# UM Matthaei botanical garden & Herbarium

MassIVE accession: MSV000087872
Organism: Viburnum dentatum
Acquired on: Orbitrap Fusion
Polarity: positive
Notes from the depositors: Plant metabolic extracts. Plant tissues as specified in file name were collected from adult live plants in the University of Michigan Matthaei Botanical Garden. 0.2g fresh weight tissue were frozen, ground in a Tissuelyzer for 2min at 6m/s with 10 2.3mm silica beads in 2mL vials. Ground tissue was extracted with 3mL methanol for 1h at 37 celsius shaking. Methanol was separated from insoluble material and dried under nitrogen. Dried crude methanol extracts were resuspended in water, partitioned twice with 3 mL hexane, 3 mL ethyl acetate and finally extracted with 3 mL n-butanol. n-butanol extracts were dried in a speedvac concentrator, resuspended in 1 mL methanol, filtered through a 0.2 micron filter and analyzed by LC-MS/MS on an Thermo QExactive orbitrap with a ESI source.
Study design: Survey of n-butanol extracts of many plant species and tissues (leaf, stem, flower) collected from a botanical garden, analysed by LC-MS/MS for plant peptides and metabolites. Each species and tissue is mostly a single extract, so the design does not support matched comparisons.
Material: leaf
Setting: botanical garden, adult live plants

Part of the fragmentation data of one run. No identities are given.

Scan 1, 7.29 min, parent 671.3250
mz|Height
671.3253|177
569.2562|1000
551.2467|84
507.2218|39
495.1816|99
441.1337|43
393.1185|53
363.1409|87
331.1716|206
329.1551|51
313.1610|49
279.0840|66
261.0726|75
184.0730|124

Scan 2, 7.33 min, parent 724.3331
mz|Height
343.1166|87
309.0963|59
279.1395|423
235.1328|73
223.0768|241
207.1376|141
205.0663|121
195.0822|71
184.0731|150
179.0697|98
177.0714|173
161.0598|104
151.0752|267
147.0439|1000

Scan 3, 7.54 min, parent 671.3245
mz|Height
671.3243|65
573.4852|19
569.2561|170
523.1783|161
495.1831|73
421.1100|1000
377.1208|13
375.1093|35
363.1411|202
331.1718|15
279.0833|45
263.0883|18
261.0730|190
183.0261|28

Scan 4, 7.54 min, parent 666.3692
mz|Height
239.0910|239
221.0810|18
217.1067|16
184.0733|59
179.0700|1000
161.0594|189
151.0751|158
143.0337|28
133.0647|61
109.0650|19
105.0700|37
95.0858|15
95.0495|173
94.0655|29

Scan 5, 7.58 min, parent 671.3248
mz|Height
573.4889|117
569.2548|211
523.1782|402
495.1827|138
421.1100|1000
393.1270|49
375.1185|81
363.1408|400
361.0908|49
331.1717|61
279.0833|129
263.0887|134
261.0730|661
183.0258|127

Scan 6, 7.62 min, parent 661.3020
mz|Height
661.3001|1000
601.2795|85
575.2645|767
563.4313|32
547.2701|120
543.2386|22
515.2436|366
503.2421|11
487.2483|90
473.2328|189
459.2170|87
251.1644|16
109.1017|11
95.0861|11

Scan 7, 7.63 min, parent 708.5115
mz|Height
708.5162|101
663.4523|641
607.3906|878
551.3282|1000
495.2651|941
439.2032|117
184.0730|63
161.0592|49
123.0806|26
121.1012|39
119.0858|25
109.1013|55
93.0702|27
81.0702|29

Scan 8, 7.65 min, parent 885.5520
mz|Height
885.5609|655
867.5483|10
857.5558|109
825.5315|13
746.4530|10
629.2440|11
607.2540|1000
606.2458|208
593.2771|11
579.2582|85
575.2313|11
547.2332|763
519.2402|14

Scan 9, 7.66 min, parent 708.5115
mz|Height
708.5092|46
663.5652|29
663.4528|532
607.3901|860
551.3273|1000
495.2653|853
439.2025|110
184.0738|28
119.0860|27
109.1014|37
107.0857|34
95.0858|32
93.0704|35
81.0703|30

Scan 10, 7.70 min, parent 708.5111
mz|Height
708.5013|60
663.4524|623
607.3903|908
551.3279|1000
495.2652|900
439.2028|96
184.0737|52
135.1169|24
123.1171|25
121.1012|21
119.0853|19
109.1012|22
95.0860|39
81.0703|45

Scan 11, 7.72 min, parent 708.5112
mz|Height
670.3392|21
663.5677|25
663.4527|613
607.3904|831
551.3280|1000
495.2653|831
439.2021|115
184.0733|77
135.1170|24
119.0854|21
109.1014|24
95.0860|26
93.0704|25
81.0702|23

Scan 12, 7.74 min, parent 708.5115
mz|Height
708.5042|57
663.4531|601
607.3903|832
551.3279|1000
495.2652|900
439.2025|107
184.0732|109
133.1008|26
121.1014|24
109.1014|33
107.0856|27
95.0858|30
81.0702|22
57.0706|28

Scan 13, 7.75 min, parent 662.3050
mz|Height
662.3038|1000
621.3337|24
602.2830|89
576.2675|661
575.2648|73
548.2730|98
516.2468|318
515.2444|56
488.2515|66
474.2361|144
473.2327|35
460.2195|67
459.2180|20
184.0730|25

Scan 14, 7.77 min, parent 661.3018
mz|Height
661.3008|1000
601.2799|85
575.2645|725
547.2695|113
543.2375|20
531.2300|10
519.2356|9
515.2436|352
503.2405|13
499.2504|8
487.2489|93
473.2328|174
459.2172|79

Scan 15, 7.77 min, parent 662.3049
mz|Height
662.3039|1000
602.2833|80
576.2676|647
575.2646|78
548.2728|92
544.2407|18
516.2468|303
515.2437|53
488.2514|72
487.2478|15
474.2362|139
473.2333|32
460.2206|61
184.0731|24

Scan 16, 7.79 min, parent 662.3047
mz|Height
662.3041|1000
602.2841|88
576.2677|641
575.2649|70
548.2728|90
544.2414|18
516.2468|311
515.2438|58
488.2516|68
474.2364|142
473.2336|36
460.2194|66
459.2143|19
184.0730|29

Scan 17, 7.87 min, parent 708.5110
mz|Height
708.5198|37
663.4523|646
607.3903|877
551.3277|1000
495.2652|969
439.2024|134
262.2523|18
184.0730|46
133.1011|17
123.1165|19
109.1013|25
95.0860|18
81.0703|27
57.0706|24

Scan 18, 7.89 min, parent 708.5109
mz|Height
708.5063|62
663.5680|15
663.4523|579
607.3900|854
551.3278|1000
495.2653|948
439.2027|111
184.0730|52
121.1011|14
119.0854|12
109.1015|12
95.0857|27
81.0703|18
57.0705|27

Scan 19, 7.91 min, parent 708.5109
mz|Height
708.5154|30
663.4525|575
607.3901|886
551.3275|1000
495.2651|894
439.2021|134
383.1372|14
184.0732|49
123.1166|14
121.1007|18
109.1011|20
95.0856|17
81.0701|18
57.0704|19

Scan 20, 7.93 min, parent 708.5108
mz|Height
708.5189|32
663.4526|609
607.3903|863
551.3278|1000
495.2653|883
439.2026|120
383.1410|15
184.0732|51
133.1011|14
123.1166|21
109.1014|15
95.0858|21
81.0703|18
57.0704|25

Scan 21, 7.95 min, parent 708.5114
mz|Height
708.5114|40
663.5684|17
663.4527|577
607.3903|904
551.3276|1000
495.2650|897
439.2030|123
383.1414|16
184.0733|53
109.1012|20
95.0860|17
93.0700|14
81.0703|17
57.0706|17

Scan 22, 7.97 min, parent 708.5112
mz|Height
708.5022|23
663.4527|586
607.3904|872
551.3278|1000
495.2654|887
439.2035|104
383.1392|15
184.0731|52
109.1017|20
107.0862|14
95.0861|17
93.0705|16
81.0707|19
57.0708|30

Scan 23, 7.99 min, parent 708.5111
mz|Height
708.5046|26
663.4528|563
607.4949|13
607.3903|881
551.3277|1000
495.2651|871
439.2019|121
383.1408|15
184.0730|61
109.1009|18
107.0854|16
95.0855|17
81.0702|15
57.0703|17

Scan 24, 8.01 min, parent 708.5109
mz|Height
708.5070|21
663.4528|550
607.3906|874
551.3279|1000
495.2654|961
439.2030|119
184.0730|56
135.1166|12
121.1012|10
107.0854|15
95.0858|13
93.0702|11
81.0707|12
57.0706|25

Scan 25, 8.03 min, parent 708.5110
mz|Height
708.5123|26
663.4526|593
607.3903|903
551.3278|1000
495.2652|925
439.2030|107
184.0731|54
147.1165|10
133.1010|12
109.1013|16
107.0856|11
95.0860|17
81.0703|13
57.0705|26

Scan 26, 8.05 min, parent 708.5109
mz|Height
663.4526|600
607.3903|936
551.3276|1000
495.2651|900
439.2025|132
383.1356|12
184.0732|41
151.0754|11
121.1007|16
107.0854|10
105.0703|11
95.0858|11
93.0699|10
57.0706|23

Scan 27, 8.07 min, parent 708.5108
mz|Height
708.5093|26
663.4525|591
607.3902|942
551.3277|1000
495.2651|887
439.2038|122
383.1383|11
184.0730|33
135.1168|13
121.1008|15
95.0857|20
81.0703|24
57.0705|15

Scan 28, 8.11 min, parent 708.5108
mz|Height
708.5055|39
663.4523|586
607.4939|13
607.3904|893
551.3278|1000
495.2652|960
439.2030|128
277.2159|16
184.0726|19
133.0857|43
109.1015|17
89.0601|38
81.0706|17
57.0706|34

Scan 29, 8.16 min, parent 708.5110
mz|Height
708.5103|46
663.4525|592
607.3901|875
551.3275|1000
495.2650|932
439.2031|110
184.0732|17
133.1010|13
109.1014|17
107.0855|15
95.0859|19
93.0704|12
81.0704|18
57.0705|25

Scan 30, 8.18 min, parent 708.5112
mz|Height
708.5156|56
663.4525|595
607.3904|939
553.3383|17
551.3278|998
495.2652|1000
439.2026|158
383.1392|17
184.0726|21
121.1009|15
109.1014|23
95.0859|23
81.0704|28
57.0705|22

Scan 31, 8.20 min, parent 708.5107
mz|Height
708.5036|75
663.4525|591
607.3902|899
551.3276|1000
495.2651|937
439.2026|111
184.0736|19
119.0858|21
109.1012|21
107.0858|21
95.0857|23
89.0600|17
81.0703|22
57.0707|21

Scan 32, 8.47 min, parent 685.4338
mz|Height
685.4327|1000
587.4654|114
351.2137|66
334.8861|70
313.2747|90
275.1997|136
184.0727|120
147.1165|71
133.0860|77
109.1011|87
104.1073|110
95.0859|131
89.0603|90
81.0702|107
